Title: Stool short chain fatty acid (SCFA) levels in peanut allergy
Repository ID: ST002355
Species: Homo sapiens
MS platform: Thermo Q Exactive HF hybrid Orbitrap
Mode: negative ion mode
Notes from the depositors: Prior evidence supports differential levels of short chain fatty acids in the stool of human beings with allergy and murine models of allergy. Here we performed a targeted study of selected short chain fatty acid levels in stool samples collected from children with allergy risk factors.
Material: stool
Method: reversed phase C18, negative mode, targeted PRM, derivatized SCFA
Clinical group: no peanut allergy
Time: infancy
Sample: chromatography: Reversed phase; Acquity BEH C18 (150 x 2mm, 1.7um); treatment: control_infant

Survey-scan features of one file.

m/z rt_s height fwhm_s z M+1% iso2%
257.1751 583 6.0e3 2 - - -
271.1546 583 5.9e3 12 - - -
180.9286 583 8.6e3 13 - - -
367.9057 583 7.5e3 1 - - -
247.8895 583 6.6e3 12 - - -
388.8777 583 5.9e3 3 - - -
274.9596 583 5.7e3 3 - - -
445.0830 583 7.5e3 24 - - -
317.1386 583 6.6e3 2 - - -
185.0420 583 6.1e3 7 - - -
339.9078 583 5.9e3 3 - - -
342.1818 583 6.8e3 3 - - -
431.2278 584 9.7e3 3 - - -
411.1452 584 1.3e4 4 - - -
369.1734 584 7.1e3 8 - - -
156.0653 584 5.9e3 3 - - -
371.1890 585 1.9e4 10 - - -
297.1166 585 9.2e3 8 - - -
178.8141 585 6.2e3 4 - - -
227.1280 585 1.8e4 7 - - -
255.0365 586 1.3e4 4 - - -
379.2331 586 8.6e3 20 - - -
197.9221 586 6.4e3 6 - - -
209.9203 586 6.4e3 3 - - -
243.9554 586 6.9e3 18 - - -
244.9847 586 6.0e3 8 - - -
285.1338 586 5.8e3 2 - - -
285.1702 587 8.5e3 11 - - -
417.1113 587 8.4e3 31 - - -
495.0976 587 2.1e4 27 - - -
323.1164 587 1.1e4 3 - - -
450.1173 587 1.1e4 36 - - -
425.1246 587 8.8e3 22 - - -
360.1722 587 8.4e3 2 - - -
283.1004 587 8.4e3 12 - - -
223.9012 587 7.6e3 10 - - -
189.9200 587 7.0e3 5 - - -
425.1091 587 6.6e3 5 - - -
320.8703 587 6.4e3 8 - - -
314.9233 587 6.2e3 5 - - -
309.8559 587 5.8e3 4 - - -
242.1754 587 5.7e3 5 - - -
285.0471 588 7.8e3 3 - - -
443.2563 588 8.4e3 2 - - -
174.9150 588 8.3e3 3 - - -
381.1138 588 7.3e3 13 - - -
325.0824 588 7.1e3 3 - - -
265.0301 588 6.6e3 8 - - -
223.0546 588 5.7e3 2 - - -
367.1355 588 2.1e4 23 - - -
475.2670 588 1.7e4 2 - - -
356.1144 588 1.4e4 28 - - -
397.0774 588 1.3e4 22 - - -
488.0801 588 1.5e4 28 - - -
355.1404 588 8.0e3 2 - - -
234.1573 588 6.0e3 4 - - -
423.0985 589 2.2e4 32 - - -
460.0854 589 1.2e4 23 - - -
369.9049 589 6.5e3 10 - - -
180.9300 589 6.4e3 2 - - -
399.9191 589 6.2e3 8 - - -
426.8474 589 6.2e3 8 - - -
283.1368 589 5.9e3 2 - - -
228.0951 589 5.7e3 2 - - -
286.9693 589 6.3e3 2 - - -
425.0955 589 9.1e3 30 - - -
381.1348 589 8.0e3 10 - - -
203.0554 589 7.6e3 5 - - -
409.1660 589 6.8e3 2 - - -
383.2069 589 1.2e4 3 - - -
315.1596 589 7.2e3 3 - - -
234.9756 589 6.7e3 2 - - -
254.9051 590 6.6e3 8 - - -
228.9933 590 6.3e3 6 - - -
400.9085 590 7.8e3 15 - - -
182.9203 590 6.9e3 25 - - -
181.9365 590 5.9e3 7 - - -
162.0184 590 6.4e3 2 - - -
329.1587 591 2.1e4 7 - - -
367.1459 591 8.5e3 11 - - -
201.0758 591 7.1e3 26 - - -
181.9308 591 5.7e3 12 - - -
428.1135 591 9.5e3 27 - - -
226.1098 591 9.4e3 63 - - -
341.1598 591 9.9e3 29 - - -
310.1558 591 6.8e3 18 - - -
369.1265 591 6.9e3 10 - - -
409.1661 591 6.0e3 3 - - -
437.0700 592 1.1e4 26 - - -
325.9005 592 7.6e3 5 - - -
385.1216 592 7.6e3 8 - - -
314.9234 592 6.5e3 2 - - -
164.0453 592 6.3e3 16 - - -
338.0753 592 1.4e4 3 - - -
392.8690 592 7.2e3 4 - - -
366.9784 593 8.4e3 3 - - -
178.8142 593 6.3e3 8 - - -
439.1401 593 1.7e4 5 - - -
297.0644 593 1.0e4 5 - - -
395.1292 593 9.6e3 34 - - -
